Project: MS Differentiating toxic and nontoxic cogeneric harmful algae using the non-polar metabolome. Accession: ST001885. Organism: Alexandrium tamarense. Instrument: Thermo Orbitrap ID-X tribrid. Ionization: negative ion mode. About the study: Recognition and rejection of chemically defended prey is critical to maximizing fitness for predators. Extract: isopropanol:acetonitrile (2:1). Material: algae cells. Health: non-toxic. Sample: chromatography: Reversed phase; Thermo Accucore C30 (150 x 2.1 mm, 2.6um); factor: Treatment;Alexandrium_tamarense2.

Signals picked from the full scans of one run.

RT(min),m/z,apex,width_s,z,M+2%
4.35,1241.933,1.5e5,2,1,57
4.35,872.626,1.5e5,4,1,-
4.35,1419.997,1.2e5,3,1,-
4.35,636.476,1.1e5,6,1,-
4.35,714.532,1.1e5,3,1,-
4.35,875.530,1.0e5,6,-,-
4.36,170.833,3.5e5,4,-,-
4.36,172.830,2.3e5,3,-,-
4.36,168.836,2.2e5,4,-,-
4.36,521.470,1.7e5,7,1,-
4.36,483.454,1.6e5,4,1,-
4.36,1009.555,1.4e5,5,1,-
4.36,481.463,1.2e5,5,-,-
4.36,713.491,1.1e5,8,-,-
4.36,467.448,1.0e5,11,-,-
4.36,675.568,4.2e5,5,1,14
4.36,933.539,2.9e5,5,1,22
4.36,651.531,1.7e5,5,1,-
4.36,761.594,1.3e5,7,1,-
4.36,714.494,1.0e5,10,-,-
4.37,774.495,2.5e5,3,1,-
4.37,1498.006,2.5e5,4,1,58
4.37,749.473,2.4e5,4,1,-
4.37,829.507,1.0e5,4,-,-
4.38,611.453,2.1e5,6,1,-
4.38,614.498,1.6e5,7,-,-
4.38,869.500,1.6e5,2,-,-
4.38,732.563,1.3e5,4,-,-
4.38,1524.005,1.2e5,3,1,-
4.38,1497.011,1.1e5,3,-,-
4.38,255.233,1.1e5,5,-,-
4.39,821.534,1.6e5,5,-,-
4.39,1348.961,1.6e5,4,-,-
4.40,721.502,4.8e5,5,1,-
4.40,1027.566,2.3e5,6,1,-
4.40,1260.017,2.2e5,9,1,-
4.40,719.452,1.4e5,4,-,-
4.40,764.512,1.3e5,4,-,-
4.40,1197.871,1.1e5,3,-,-
4.41,658.472,5.9e5,4,1,8
